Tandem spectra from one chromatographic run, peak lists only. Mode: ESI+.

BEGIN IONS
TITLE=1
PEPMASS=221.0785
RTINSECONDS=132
105.032 66
119.964 29
153.055 100
160.993 61
187.095 67
199.059 92
217.064 34
END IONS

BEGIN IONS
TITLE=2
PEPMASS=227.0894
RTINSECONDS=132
133.103 85
153.100 44
166.052 67
167.063 61
167.078 52
178.061 64
181.132 95
182.079 47
183.105 49
185.118 73
195.070 100
197.051 69
209.059 69
209.119 77
209.185 65
210.140 72
210.160 77
211.092 68
216.073 69
224.072 61
END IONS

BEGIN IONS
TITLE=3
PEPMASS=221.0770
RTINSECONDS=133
117.053 65
129.096 88
129.127 42
165.092 47
171.806 29
175.084 27
187.134 65
203.130 100
205.102 42
215.009 47
219.048 64
END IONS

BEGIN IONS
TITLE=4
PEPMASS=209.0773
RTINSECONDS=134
105.027 9
149.061 4
151.089 3
164.080 5
178.058 6
190.132 4
191.185 1
193.049 4
193.082 4
194.057 10
209.078 100
END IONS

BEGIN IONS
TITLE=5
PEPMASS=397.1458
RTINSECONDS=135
139.041 22
149.061 37
166.168 18
178.117 22
186.074 27
204.983 30
207.101 20
209.034 19
209.074 100
212.074 20
219.068 17
222.102 27
223.074 25
225.091 17
234.091 24
237.094 23
240.049 29
249.111 13
251.117 25
261.017 19
267.044 10
269.109 16
276.981 25
277.142 16
279.048 26
284.038 41
285.167 28
323.819 11
339.037 26
357.067 14
363.109 29
371.233 9
378.168 18
381.063 15
395.204 17
395.233 18
END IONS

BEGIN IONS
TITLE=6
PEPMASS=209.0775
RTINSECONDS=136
105.034 7
149.062 11
178.057 14
182.091 7
190.127 13
194.056 14
205.041 7
209.076 100
END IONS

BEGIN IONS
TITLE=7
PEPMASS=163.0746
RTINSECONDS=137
105.036 42
163.075 100
END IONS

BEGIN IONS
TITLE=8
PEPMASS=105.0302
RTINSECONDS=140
105.001 16
105.032 100
END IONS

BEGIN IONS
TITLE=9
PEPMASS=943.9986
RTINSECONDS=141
172.046 3
267.110 5
291.042 7
325.151 8
373.118 2
397.052 8
405.104 6
417.183 6
457.085 7
462.150 7
493.983 6
497.081 6
499.164 7
501.142 2
526.211 7
548.286 3
571.125 4
574.635 4
581.522 8
587.412 3
645.930 4
662.939 5
672.923 5
684.925 3
754.147 5
784.231 4
820.170 4
943.992 100
END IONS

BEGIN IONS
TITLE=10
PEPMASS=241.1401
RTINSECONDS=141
125.039 63
126.061 48
133.087 67
137.053 82
153.093 100
161.114 53
164.073 70
165.053 69
167.062 71
181.061 66
204.108 38
205.119 40
207.155 86
222.141 71
223.082 61
223.104 70
223.138 54
225.120 76
229.076 31
END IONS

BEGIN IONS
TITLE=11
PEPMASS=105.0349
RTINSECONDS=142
105.033 100
105.074 19
END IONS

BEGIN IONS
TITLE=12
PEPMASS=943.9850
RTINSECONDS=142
188.862 20
202.000 45
227.089 100
249.180 21
249.282 17
261.059 79
296.119 40
300.098 24
315.036 29
331.044 27
337.123 40
338.073 42
338.109 54
355.045 52
355.991 42
365.091 39
379.051 41
409.093 51
415.106 58
424.488 76
467.863 15
559.211 16
632.515 55
637.187 37
651.969 34
657.161 46
660.113 38
677.927 20
701.182 40
755.224 34
762.206 13
767.982 54
893.215 53
902.951 50
940.966 35
941.002 59
END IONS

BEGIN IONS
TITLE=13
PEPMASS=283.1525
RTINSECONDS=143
95.085 11
97.092 11
113.082 10
121.106 11
137.077 6
157.128 11
169.111 10
170.143 5
187.129 9
190.075 7
195.177 4
198.149 8
214.185 11
217.081 7
219.049 11
219.132 8
227.137 7
240.978 8
243.230 11
247.088 6
247.107 7
247.137 17
247.248 13
248.253 6
249.148 21
259.031 19
261.060 7
265.012 9
265.089 9
265.138 13
265.243 15
266.150 8
267.066 9
267.122 7
281.140 8
283.153 100
END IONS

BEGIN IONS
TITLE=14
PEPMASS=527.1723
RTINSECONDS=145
149.062 27
185.042 35
193.060 25
193.085 35
211.058 50
220.009 25
220.029 24
220.065 33
223.116 30
267.089 27
268.077 23
269.062 32
270.126 30
283.122 28
285.124 27
303.089 30
321.108 32
323.098 26
337.080 31
337.113 100
337.389 23
338.099 92
338.725 29
339.095 23
354.109 25
370.130 23
447.127 29
459.173 31
467.089 37
467.161 28
469.124 30
479.102 31
487.281 33
508.299 23
525.152 41
525.216 27
END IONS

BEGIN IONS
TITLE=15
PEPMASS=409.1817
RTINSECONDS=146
105.066 12
131.085 9
175.108 12
181.997 9
184.033 10
209.071 22
209.133 10
211.091 14
221.117 10
223.009 9
223.036 7
237.101 9
247.124 7
249.077 7
250.109 13
251.119 6
261.058 13
269.016 7
278.131 12
280.053 8
290.166 12
296.075 10
337.173 8
339.225 6
340.213 11
341.136 11
359.242 9
361.212 14
363.257 9
387.236 8
390.185 9
391.200 10
407.055 12
407.111 12
407.151 40
409.177 100
END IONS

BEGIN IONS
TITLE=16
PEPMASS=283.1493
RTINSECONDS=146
97.095 5
115.055 5
141.085 5
157.131 5
163.083 7
167.063 5
180.186 5
185.159 4
191.105 3
195.072 5
199.141 4
199.163 3
220.028 4
221.082 5
224.251 2
231.104 4
241.222 3
243.052 5
246.045 3
247.157 4
249.137 5
265.139 18
265.222 4
265.249 5
266.146 4
267.140 4
281.141 9
281.186 3
283.150 100
END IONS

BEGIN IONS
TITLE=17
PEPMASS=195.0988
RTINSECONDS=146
105.033 100
135.122 58
148.067 44
149.097 46
151.077 58
177.063 58
END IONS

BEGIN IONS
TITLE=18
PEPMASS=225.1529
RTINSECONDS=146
123.081 8
147.124 16
165.128 14
178.054 15
179.145 19
181.047 16
181.103 5
189.092 15
193.041 13
195.032 21
205.060 12
207.061 22
207.085 11
207.133 37
207.159 21
208.097 11
215.042 15
219.042 18
225.154 100
END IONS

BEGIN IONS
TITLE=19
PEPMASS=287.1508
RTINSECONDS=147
99.072 20
107.049 24
108.050 27
125.062 24
129.068 21
135.085 18
151.100 17
163.077 100
164.078 19
167.042 19
167.067 98
172.060 84
180.066 21
180.137 22
181.083 19
183.110 20
188.089 24
195.090 35
195.103 38
196.088 17
213.111 85
214.104 18
214.132 22
224.023 19
234.149 24
240.154 25
242.180 24
249.142 26
255.104 20
256.197 19
262.136 18
269.148 32
269.175 24
270.171 17
285.103 18
285.166 21
END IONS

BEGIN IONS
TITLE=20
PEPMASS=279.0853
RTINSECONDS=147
124.060 8
125.097 8
126.072 8
136.097 4
149.097 10
165.050 6
186.040 11
188.042 11
189.033 11
204.014 8
205.037 6
206.992 9
213.112 12
215.120 15
218.112 3
221.159 7
223.015 16
225.135 10
237.113 11
238.099 9
243.134 8
252.110 9
262.117 13
263.121 8
267.023 7
274.763 4
277.213 10
277.241 13
279.084 100
END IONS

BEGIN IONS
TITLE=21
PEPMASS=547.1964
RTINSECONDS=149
149.069 4
163.076 4
187.009 3
193.088 4
215.130 4
225.144 3
227.091 5
230.112 3
233.071 11
271.126 4
289.108 4
300.985 4
305.053 3
329.180 3
337.105 100
338.113 31
339.170 4
342.097 4
365.089 4
365.145 3
368.445 6
383.193 4
387.121 4
389.124 4
391.040 6
401.085 3
418.172 4
426.172 3
453.269 3
499.115 3
500.300 3
545.144 4
END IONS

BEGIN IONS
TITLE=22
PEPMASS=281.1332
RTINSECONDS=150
87.867 8
89.048 6
95.081 9
99.048 15
109.010 12
109.101 15
111.122 15
115.070 19
121.100 16
137.129 14
139.140 12
147.117 20
171.142 12
181.074 16
201.079 13
207.063 16
209.178 16
213.200 10
215.004 11
217.129 16
219.064 15
221.197 9
241.193 13
247.133 10
247.197 9
247.241 17
265.140 20
265.166 9
265.188 12
265.251 24
281.137 100
END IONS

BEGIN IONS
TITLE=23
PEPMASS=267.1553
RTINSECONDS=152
105.030 21
164.048 36
182.912 9
195.031 18
205.121 20
207.140 26
209.123 24
211.204 30
221.013 22
221.117 10
225.078 24
232.108 17
249.119 44
250.106 17
259.313 9
263.317 14
267.151 100
END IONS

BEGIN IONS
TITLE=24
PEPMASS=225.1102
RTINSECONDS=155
82.068 25
125.985 24
127.072 32
164.071 25
177.951 28
179.138 33
189.141 25
206.114 33
207.101 31
209.122 26
225.106 100
END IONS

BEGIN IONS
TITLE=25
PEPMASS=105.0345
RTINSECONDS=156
88.409 7
105.031 100
END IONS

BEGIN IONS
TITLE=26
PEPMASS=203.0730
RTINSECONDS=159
95.042 17
109.097 34
161.074 41
167.114 42
175.007 32
184.132 51
185.116 100
END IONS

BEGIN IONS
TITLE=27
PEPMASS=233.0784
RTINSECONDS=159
81.069 4
97.088 5
106.040 5
125.094 7
143.090 5
143.112 15
143.136 2
157.084 5
163.071 3
173.122 2
179.110 6
184.169 3
197.065 4
197.110 5
202.055 6
215.011 7
215.133 5
217.076 8
217.140 17
231.173 3
233.076 100
END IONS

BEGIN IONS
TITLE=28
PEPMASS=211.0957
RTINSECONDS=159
97.027 7
105.008 19
105.034 50
133.100 6
149.058 58
193.081 10
211.092 100
END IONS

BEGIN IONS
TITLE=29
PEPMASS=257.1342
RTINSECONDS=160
100.075 7
130.049 6
132.104 8
150.034 5
160.988 2
163.069 2
166.982 3
172.169 6
179.011 5
179.099 5
197.003 6
203.062 8
205.123 7
221.113 7
236.084 7
238.107 2
238.149 4
248.091 4
257.133 100
END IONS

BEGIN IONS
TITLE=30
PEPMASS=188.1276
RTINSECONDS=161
120.022 9
121.101 40
125.102 42
142.122 60
143.128 40
160.056 30
169.110 35
170.106 100
170.913 24
END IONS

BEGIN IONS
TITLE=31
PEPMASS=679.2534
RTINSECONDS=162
337.104 60
338.069 3
338.107 9
365.136 100
366.079 3
366.140 21
367.141 6
367.169 5
END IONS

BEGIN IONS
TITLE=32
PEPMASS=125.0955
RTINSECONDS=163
84.961 16
97.104 18
125.093 100
END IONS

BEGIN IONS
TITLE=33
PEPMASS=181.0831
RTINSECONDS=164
137.082 8
141.948 5
153.127 14
159.947 14
161.089 12
177.978 6
181.083 100
END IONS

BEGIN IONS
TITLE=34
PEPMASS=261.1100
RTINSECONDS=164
114.086 80
181.116 20
196.082 40
205.003 22
213.129 73
214.167 56
225.122 60
227.129 53
242.184 58
243.122 100
244.130 46
255.065 78
255.088 47
END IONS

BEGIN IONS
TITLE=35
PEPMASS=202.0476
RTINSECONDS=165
87.017 17
178.964 13
183.103 23
185.114 13
187.031 13
202.051 100
END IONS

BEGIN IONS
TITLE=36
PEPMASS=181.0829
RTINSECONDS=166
83.004 12
97.968 12
99.045 7
121.086 13
125.056 11
159.954 10
159.972 15
165.089 14
181.081 100
END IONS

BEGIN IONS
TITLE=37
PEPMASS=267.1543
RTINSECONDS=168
107.052 69
109.070 100
111.070 62
132.100 51
151.108 46
155.113 56
168.100 83
186.119 93
205.178 42
207.140 75
209.113 48
213.142 61
223.070 68
233.112 48
245.032 52
249.053 46
249.100 89
249.160 73
250.154 58
250.189 72
265.100 85
265.140 73
END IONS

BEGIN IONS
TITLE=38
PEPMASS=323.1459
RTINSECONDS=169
95.048 11
119.080 7
127.136 11
135.070 10
181.052 9
197.185 7
203.140 9
209.161 10
241.187 7
247.138 7
251.108 7
263.069 10
265.246 5
273.142 11
279.110 4
294.225 9
307.137 9
318.028 9
319.115 12
321.198 5
321.233 9
323.141 100
END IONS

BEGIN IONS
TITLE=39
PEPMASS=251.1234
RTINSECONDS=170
119.052 8
153.058 7
174.098 4
175.115 7
179.074 4
187.074 4
189.119 9
205.063 8
205.133 1
207.142 8
217.113 8
220.207 2
235.118 4
251.123 100
END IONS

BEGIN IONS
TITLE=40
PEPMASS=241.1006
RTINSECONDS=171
99.050 68
125.095 36
143.114 53
154.123 66
181.065 57
185.017 59
188.999 51
205.065 55
205.124 78
207.125 59
209.906 60
214.140 51
215.003 40
223.099 72
223.130 44
223.195 69
225.106 100
239.061 57
END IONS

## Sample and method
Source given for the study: environmental samples
Mass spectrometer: maXis
Study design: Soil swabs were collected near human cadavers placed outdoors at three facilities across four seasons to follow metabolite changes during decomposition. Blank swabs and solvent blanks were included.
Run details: setting: semi-arid steppe facility; method: reverse phase C18, positive ESI, maXis II; treatment: cadaver decomposition; material: soil swab near human cadaver
Project: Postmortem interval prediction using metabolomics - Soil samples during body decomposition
